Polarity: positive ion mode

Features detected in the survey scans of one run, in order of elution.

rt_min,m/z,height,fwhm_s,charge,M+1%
8.47,776.260,3.8e4,10,-,-
8.47,187.126,3.5e4,71,-,-
8.47,213.148,3.2e4,15,-,-
8.50,201.148,2.1e5,6,-,-
8.50,827.261,1.0e5,8,-,-
8.50,576.302,9.4e4,12,-,-
8.50,508.311,7.8e4,8,-,-
8.50,143.107,7.4e4,34,-,-
8.50,293.211,6.0e4,10,-,-
8.50,1119.727,5.7e4,66,1,38
8.50,311.221,4.5e4,13,-,-
8.50,198.149,4.1e4,8,-,-
8.50,311.994,4.0e4,83,-,-
8.50,176.013,3.8e4,17,-,-
8.50,282.021,3.4e4,55,-,-
8.50,541.264,3.2e4,41,-,-
8.50,110.060,2.9e4,64,-,-
8.53,501.139,2.2e5,8,1,26
8.53,216.159,8.6e4,8,-,-
8.53,483.128,7.6e4,10,-,-
8.53,211.169,7.0e4,10,-,-
8.53,275.200,6.2e4,12,-,-
8.53,607.265,4.9e4,53,-,-
8.53,235.169,4.1e4,102,-,-
8.53,579.350,3.6e4,12,-,-
8.53,785.937,3.3e4,11,-,-
8.53,196.091,3.2e4,59,-,-
8.53,691.261,2.9e4,23,-,-
8.57,1042.719,3.5e5,8,2,63
8.57,833.976,3.2e5,10,1,77
8.57,446.202,2.7e5,8,-,-
8.57,1042.469,2.4e5,10,2,132
8.57,247.117,1.4e5,15,-,-
8.57,1042.218,1.2e5,10,-,-
8.57,429.175,1.1e5,8,-,-
8.57,785.759,1.0e5,14,-,-
8.57,411.165,8.1e4,8,-,-
8.57,478.265,7.9e4,8,-,-
8.57,227.164,5.4e4,15,-,-
8.57,785.358,3.5e4,15,-,-
8.57,845.981,3.4e4,12,-,-
8.57,282.221,3.3e4,31,-,-
8.57,122.096,3.0e4,60,-,-
8.57,418.244,2.9e4,18,-,-
8.60,808.965,2.3e5,10,-,-
8.60,808.765,2.2e5,10,1,18
8.60,808.564,1.8e5,10,1,21
8.60,809.165,1.4e5,10,-,-
8.60,808.363,1.3e5,8,1,75
8.60,1010.704,1.1e5,12,2,63
8.60,785.559,1.0e5,10,-,-
8.60,820.369,1.0e5,10,-,-
8.60,805.330,8.9e4,10,1,35
8.60,819.969,8.4e4,13,-,-
8.60,981.948,7.4e4,13,2,62
8.60,820.569,7.3e4,8,-,-
8.60,981.697,7.0e4,12,2,122
8.60,543.248,5.8e4,8,2,60
8.60,819.768,5.4e4,10,-,-
8.60,841.351,5.3e4,10,-,-
8.60,539.249,4.9e4,21,-,-
8.60,845.780,4.7e4,8,-,-
8.60,574.286,4.2e4,19,-,-
8.60,846.181,4.0e4,12,-,-
8.60,845.580,3.8e4,10,-,-
8.60,151.112,3.1e4,21,-,-
8.60,542.223,2.9e4,15,-,-
8.64,171.149,4.0e5,67,1,10
8.64,765.549,3.8e5,13,-,-
8.64,765.750,2.4e5,13,-,-
8.64,1010.454,1.4e5,10,2,92
8.64,820.169,8.8e4,10,-,-
8.64,776.553,8.8e4,12,-,-
8.64,785.960,8.1e4,15,-,-
8.64,527.285,3.5e4,16,-,-
8.67,1133.250,3.3e5,8,-,-
8.67,765.349,2.9e5,11,-,-
8.67,956.685,2.4e5,16,2,73
8.67,956.435,2.2e5,15,2,93
8.67,776.754,1.5e5,13,1,25
8.67,765.149,1.5e5,13,-,-
8.67,766.150,1.3e5,13,-,-
8.67,956.184,1.2e5,13,-,-
8.67,777.355,1.1e5,14,-,-
8.67,907.402,1.0e5,13,-,-
8.67,971.441,6.4e4,16,-,-
8.67,1102.700,3.8e4,59,-,-
8.67,229.143,3.0e4,33,-,-
8.70,777.154,2.0e5,11,-,-
8.70,121.471,1.9e5,10,-,-
8.70,776.954,1.8e5,15,-,-
8.70,765.950,1.8e5,13,-,-
8.70,527.234,1.5e5,9,2,68
8.70,970.941,1.5e5,14,-,-
8.70,970.691,1.2e5,15,2,102
8.70,206.084,5.9e4,7,-,-
8.70,998.475,4.1e4,15,-,-
8.70,124.015,4.1e4,62,-,-
8.70,820.770,3.9e4,12,-,-
8.70,277.216,3.0e4,26,-,-
8.73,394.207,2.0e5,5,-,-
8.73,882.381,1.4e5,14,1,78
8.73,763.245,1.1e5,10,1,50
8.73,1088.484,7.4e4,7,-,-
8.73,341.159,4.0e4,7,-,-
8.75,885.776,2.1e5,9,-,-
8.75,885.375,2.0e5,11,1,43
8.75,1094.271,1.8e5,7,-,-
8.75,879.184,1.1e5,9,1,83
8.75,882.581,1.1e5,16,1,60
8.75,1081.984,9.3e4,9,2,145
8.75,1093.857,8.0e4,9,-,-
8.75,1212.795,7.5e4,9,-,-
8.75,1102.474,6.2e4,9,2,162
8.75,188.858,6.1e4,10,-,-
8.75,970.440,5.6e4,16,-,-
8.75,197.879,5.5e4,11,-,-
8.75,957.687,4.2e4,11,-,-
8.75,188.884,3.7e4,23,-,-
8.75,878.788,3.6e4,16,-,-
8.78,874.591,3.5e5,6,1,18
8.78,1135.262,3.3e5,7,-,-
8.78,874.992,2.6e5,6,-,-
8.78,1187.281,2.6e5,7,-,-
8.78,874.791,2.4e5,7,-,-
8.78,1187.032,2.2e5,6,2,122
8.78,879.384,2.0e5,7,1,29
8.78,885.575,1.8e5,7,-,-
8.78,273.310,1.8e5,7,-,-
8.78,879.583,1.7e5,11,-,-
8.78,273.372,1.6e5,7,-,-
8.78,882.180,1.5e5,9,-,-
8.78,879.784,1.5e5,11,-,-
8.78,273.247,1.4e5,7,-,-
8.78,875.192,1.4e5,7,-,-
8.78,885.976,1.2e5,9,-,-
8.78,1088.735,1.2e5,6,2,148
8.78,1457.815,1.1e5,6,-,-
8.78,875.392,1.1e5,6,-,-
8.78,685.306,1.1e5,6,-,-
8.78,273.435,1.1e5,7,-,-
8.78,1099.728,1.1e5,9,-,-
8.78,882.781,1.1e5,11,1,33
8.78,881.980,1.0e5,9,1,77
8.78,879.985,9.4e4,7,-,-
8.78,885.174,8.4e4,7,-,-
8.78,188.860,8.4e4,17,-,-
8.78,188.865,8.2e4,19,-,-
8.78,1078.969,8.2e4,11,-,-
8.78,886.176,8.1e4,12,-,-
8.78,579.138,7.8e4,12,-,-
8.78,1082.236,7.5e4,9,2,74
8.78,1085.731,7.5e4,7,-,-
8.78,1085.985,7.4e4,9,-,-
8.78,326.629,7.3e4,14,-,-
8.78,1104.479,6.8e4,7,-,-
8.78,273.497,6.6e4,9,-,-
8.78,197.882,5.9e4,14,-,-
8.78,1093.834,5.8e4,9,3,132
8.78,197.887,5.8e4,12,-,-
8.78,1212.545,5.8e4,9,-,-
8.78,273.184,5.7e4,7,-,-
8.78,1097.738,5.7e4,7,-,-
8.78,197.892,5.5e4,16,-,-
8.78,161.961,5.4e4,6,-,-
8.78,188.851,5.3e4,17,-,-
8.78,188.846,5.2e4,12,-,-
8.78,188.854,5.2e4,14,-,-
8.78,472.245,5.2e4,11,-,-
8.78,579.182,5.1e4,21,-,-
8.78,188.877,5.0e4,12,-,-
8.78,680.032,4.8e4,9,-,-
8.78,188.890,4.7e4,14,-,-
8.78,188.841,4.7e4,11,-,-
8.78,188.870,4.5e4,17,-,-
8.78,197.904,4.5e4,12,-,-
8.78,908.612,4.4e4,12,-,-
8.78,188.844,4.4e4,17,-,-
8.78,188.874,4.3e4,14,-,-
8.78,188.849,4.3e4,11,-,-
8.78,188.838,4.1e4,11,-,-
8.78,188.882,4.1e4,14,-,-
8.78,188.887,4.0e4,14,-,-
8.78,188.817,3.9e4,14,-,-
8.78,188.893,3.9e4,12,-,-
8.78,188.825,3.7e4,17,-,-
8.78,1079.468,3.6e4,6,-,-
8.78,188.833,3.5e4,14,-,-
8.78,1216.813,3.4e4,6,-,-
8.78,346.956,3.4e4,9,-,-
8.78,1075.225,3.2e4,6,-,-
8.78,888.784,3.1e4,12,-,-
8.78,188.896,2.9e4,17,-,-
8.80,1093.444,3.2e5,14,-,-
8.80,1093.530,3.0e5,9,-,-
8.80,1099.228,1.8e5,7,-,-
8.80,908.812,1.7e5,6,-,-
8.80,1457.482,1.6e5,6,-,-
8.80,1187.782,1.3e5,7,-,-
8.80,1106.717,1.3e5,9,-,-
